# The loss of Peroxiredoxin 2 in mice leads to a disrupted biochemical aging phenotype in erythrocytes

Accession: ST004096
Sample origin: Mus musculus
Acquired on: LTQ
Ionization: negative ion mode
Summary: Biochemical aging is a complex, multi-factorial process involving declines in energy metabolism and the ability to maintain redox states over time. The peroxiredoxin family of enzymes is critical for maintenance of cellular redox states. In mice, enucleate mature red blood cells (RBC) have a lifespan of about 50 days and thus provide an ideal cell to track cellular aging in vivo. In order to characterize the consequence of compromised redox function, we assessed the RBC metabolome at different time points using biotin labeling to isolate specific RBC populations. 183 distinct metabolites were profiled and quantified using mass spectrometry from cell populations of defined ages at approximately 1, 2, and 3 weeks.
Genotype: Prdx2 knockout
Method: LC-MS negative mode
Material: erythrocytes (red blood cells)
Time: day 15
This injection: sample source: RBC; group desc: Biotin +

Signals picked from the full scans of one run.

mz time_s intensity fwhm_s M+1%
479.0 291 1.7e3 4 -
308.7 291 1.7e3 6 -
474.3 291 1.3e3 6 -
694.1 291 1.3e3 4 -
378.9 291 1.2e3 5 -
571.4 291 1.0e3 3 -
516.9 291 9.9e2 2 -
368.2 291 9.1e2 3 -
266.5 291 5.5e3 2 -
268.5 291 2.2e3 5 -
476.3 291 1.4e3 8 -
431.4 291 1.4e3 5 -
411.0 291 1.3e3 4 -
280.3 291 1.2e3 7 -
388.5 291 1.1e3 5 -
274.2 291 9.5e2 3 -
265.4 292 2.5e3 3 -
348.4 292 2.1e3 3 -
386.8 292 1.8e3 5 -
440.0 292 1.7e3 3 -
490.7 292 1.4e3 9 -
677.4 292 1.4e3 3 -
416.7 292 1.3e3 5 -
541.2 292 1.3e3 3 -
626.1 292 1.0e3 6 -
345.5 292 1.2e4 2 23
238.2 292 4.4e3 2 -
272.4 292 1.7e3 7 -
397.4 292 1.6e3 2 -
374.4 292 1.3e3 4 -
479.5 292 1.3e3 3 -
556.2 292 1.1e3 3 -
562.3 292 1.1e3 5 -
508.6 292 1.1e3 3 -
423.0 292 9.5e2 5 -
344.5 292 1.1e4 2 -
343.5 292 7.6e3 2 -
334.6 292 6.9e3 45 20
342.5 292 4.1e3 2 -
170.3 292 3.7e3 2 -
341.4 292 3.3e3 2 -
340.4 292 2.3e3 4 -
338.5 292 1.9e3 3 -
247.1 292 1.6e3 4 -
564.8 292 1.6e3 4 -
572.3 292 1.6e3 3 -
435.4 292 1.2e3 3 -
469.3 292 1.2e3 2 -
357.4 292 1.2e3 4 -
566.1 292 1.1e3 2 -
403.2 292 9.4e2 3 -
228.3 293 4.0e3 5 -
332.5 293 2.5e3 5 -
555.4 293 1.4e3 3 -
434.5 293 1.1e3 6 -
573.2 293 1.0e3 2 -
404.1 293 1.0e3 2 -
614.3 293 9.3e2 5 -
583.4 293 9.1e2 3 52
589.2 293 9.1e2 3 -
476.0 293 2.2e3 2 -
282.5 293 2.2e3 4 -
275.0 293 2.0e3 7 -
321.6 293 1.8e3 2 -
502.5 293 1.3e3 5 -
413.1 293 1.2e3 4 -
437.6 293 1.2e3 2 -
464.3 293 1.1e3 4 -
458.6 293 1.1e3 8 -
516.3 294 3.4e3 2 23
352.2 294 1.5e3 2 -
586.4 294 1.3e3 11 -
391.8 294 1.3e3 3 -
520.3 294 1.2e3 11 -
518.5 294 1.2e3 4 -
430.7 294 9.2e2 2 -
356.6 294 3.7e3 3 -
114.2 294 3.0e3 25 -
395.4 294 1.5e3 6 -
354.3 294 1.4e3 4 -
389.0 294 1.2e3 6 -
685.3 294 1.2e3 6 -
497.1 294 1.0e3 5 -
542.2 295 2.6e3 3 -
370.5 295 2.2e3 9 -
271.2 295 3.6e3 2 -
452.3 295 2.5e3 4 -
323.3 295 1.8e3 7 -
446.3 295 1.6e3 4 -
560.3 295 1.6e3 3 -
670.9 295 1.5e3 4 -
703.2 295 1.5e3 3 -
222.1 295 1.4e3 5 -
489.6 295 1.2e3 5 -
599.0 295 1.1e3 6 -
550.2 295 1.0e3 4 -
252.2 296 4.4e3 3 -
342.2 296 4.2e3 2 -
447.5 296 3.6e3 3 -
832.5 296 3.6e3 2 -
409.4 296 3.5e3 3 -
415.6 296 3.3e3 2 -
765.4 296 3.1e3 2 -
392.6 296 3.1e3 10 -
469.1 296 3.0e3 2 -
834.4 296 2.9e3 2 -
428.6 296 2.8e3 2 -
248.2 296 2.8e3 2 -
700.7 296 2.7e3 3 -
453.0 296 2.6e3 2 -
559.9 296 2.5e3 2 -
414.3 296 2.3e3 1 -
451.6 296 2.2e3 3 -
376.9 296 2.2e3 2 -
664.8 296 2.2e3 3 -
324.4 296 2.2e3 6 -
554.5 296 2.1e3 2 -
764.3 296 2.0e3 2 -
695.3 296 2.0e3 2 -
478.5 296 1.7e3 9 -
365.8 296 1.6e3 3 -
301.2 296 1.5e3 10 -
216.3 296 1.4e3 6 -
848.3 296 1.4e3 2 -
274.1 296 1.3e3 5 -
505.4 296 1.3e3 3 -
493.2 296 9.6e2 5 -
250.3 296 1.2e4 2 -
258.3 296 5.5e3 2 -
234.3 296 4.9e3 3 -
417.9 296 4.3e3 8 -
456.8 296 4.2e3 2 -
210.1 296 3.8e3 3 -
857.2 296 3.8e3 4 -
438.7 296 3.1e3 3 -
842.0 296 3.0e3 4 -
223.1 296 2.8e3 6 -
820.2 296 2.6e3 3 -
226.2 296 2.5e3 5 -
367.7 296 2.3e3 2 -
547.7 296 2.1e3 2 -
262.2 296 2.0e3 2 -
396.9 296 2.0e3 5 -
500.6 296 1.9e3 3 -
546.4 296 1.9e3 11 -
520.7 296 1.8e3 3 -
387.1 296 1.7e3 6 -
405.3 296 1.7e3 2 -
509.5 296 1.7e3 5 -
512.4 296 1.6e3 4 -
508.7 296 1.6e3 4 -
453.9 296 1.4e3 2 -
240.1 296 1.3e3 4 -
658.3 296 1.3e3 3 -
263.3 296 1.2e3 3 -
451.0 296 1.2e3 3 -
303.8 296 1.2e3 7 -
596.1 296 1.2e3 4 -
789.6 296 1.2e3 5 -
349.6 296 1.1e3 4 -
627.3 296 1.0e3 3 -
635.6 296 9.5e2 6 -
251.8 296 9.9e3 2 -
235.2 296 9.1e3 4 -
418.9 296 2.5e3 5 -
444.1 296 2.4e3 4 -
476.5 296 2.4e3 2 49
343.0 296 2.3e3 3 -
623.1 296 1.9e3 3 -
208.1 296 1.8e3 4 -
557.3 296 1.8e3 3 -
432.8 296 1.8e3 3 -
462.8 296 1.7e3 10 -
857.7 296 1.6e3 4 -
488.1 296 1.6e3 2 -
519.5 296 1.6e3 4 -
351.4 296 1.2e3 5 -
629.7 296 1.2e3 2 -
260.2 296 1.2e3 4 -
760.5 296 9.8e2 4 -
851.5 296 9.2e2 3 -
376.2 297 5.4e3 1 -
480.0 297 3.7e3 2 -
378.9 297 2.4e3 3 -
140.3 297 1.9e3 14 -
466.9 297 1.7e3 2 -
174.0 297 1.6e3 8 -
310.5 297 1.5e3 3 -
344.3 297 1.5e3 5 -
366.3 297 1.5e3 7 -
470.4 297 1.3e3 6 -
539.8 297 1.3e3 3 -
496.2 297 1.2e3 5 -
393.9 297 1.2e3 3 -
353.2 297 1.1e3 6 -
587.0 297 1.0e3 5 -
369.2 297 3.0e3 2 -
264.9 297 2.7e3 4 -
202.1 297 2.5e3 3 -
388.8 297 1.9e3 1 -
